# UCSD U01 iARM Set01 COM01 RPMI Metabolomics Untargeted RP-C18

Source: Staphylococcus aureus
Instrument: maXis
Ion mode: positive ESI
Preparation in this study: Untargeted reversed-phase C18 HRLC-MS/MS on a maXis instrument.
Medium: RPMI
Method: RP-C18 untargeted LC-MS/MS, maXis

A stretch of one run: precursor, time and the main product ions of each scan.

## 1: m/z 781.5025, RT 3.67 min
```text
    183.164,233
    211.159,250
    215.155,251
    217.147,253
    229.171,1000
    230.130,457
    244.146,362
    245.141,232
    326.228,252
    344.200,336
```

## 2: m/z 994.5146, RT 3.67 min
```text
    233.145,257
    261.141,594
    358.158,278
    376.210,1000
    489.299,222
    505.234,396
    506.222,234
    618.322,606
    619.310,459
    994.512,318
```

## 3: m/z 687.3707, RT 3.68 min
```text
    70.076,108
    167.095,107
    212.118,198
    217.098,265
    229.171,1000
    230.174,138
    288.138,100
    309.164,94
    440.276,157
    534.250,236
```

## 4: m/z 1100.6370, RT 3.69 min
```text
    230.130,103
    337.244,138
    365.240,287
    594.357,890
    595.359,273
    609.373,131
    838.491,330
    839.494,140
    871.518,162
    1100.637,1000
```

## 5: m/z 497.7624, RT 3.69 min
```text
    70.076,423
    116.082,1000
    120.092,254
    136.088,584
    183.163,211
    185.069,222
    230.094,294
    233.145,216
    358.157,256
    359.144,281
```

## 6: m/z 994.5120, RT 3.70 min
```text
    233.145,265
    261.141,615
    358.157,255
    376.209,1000
    484.303,282
    505.233,322
    506.218,255
    618.322,500
    619.310,477
    994.511,307
```

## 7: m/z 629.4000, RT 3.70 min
```text
    127.098,290
    155.095,623
    183.163,841
    211.159,587
    229.170,196
    284.157,198
    328.243,1000
    329.246,216
    399.226,152
    629.402,149
```

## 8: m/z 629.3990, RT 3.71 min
```text
    70.076,227
    127.098,388
    155.095,787
    183.163,978
    211.159,702
    229.171,391
    245.145,216
    284.157,232
    328.243,1000
    329.248,229
```

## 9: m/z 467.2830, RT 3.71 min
```text
    70.075,518
    86.107,241
    110.082,1000
    116.082,717
    183.163,351
    212.116,214
    223.172,343
    229.170,440
    251.167,343
    380.218,244
```

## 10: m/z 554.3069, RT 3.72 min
```text
    70.076,482
    136.088,682
    155.095,488
    183.164,621
    211.159,393
    217.149,378
    229.170,858
    230.130,1000
    231.114,427
    337.244,587
```

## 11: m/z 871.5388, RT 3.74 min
```text
    217.149,133
    227.118,185
    245.144,122
    344.203,1000
    345.207,176
    528.348,108
    588.336,581
    589.338,194
    659.376,181
    871.540,315
```

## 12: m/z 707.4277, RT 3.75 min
```text
    116.082,341
    183.164,342
    186.138,1000
    211.160,353
    229.170,404
    230.130,278
    284.143,333
    543.334,257
    600.871,407
    601.372,287
```
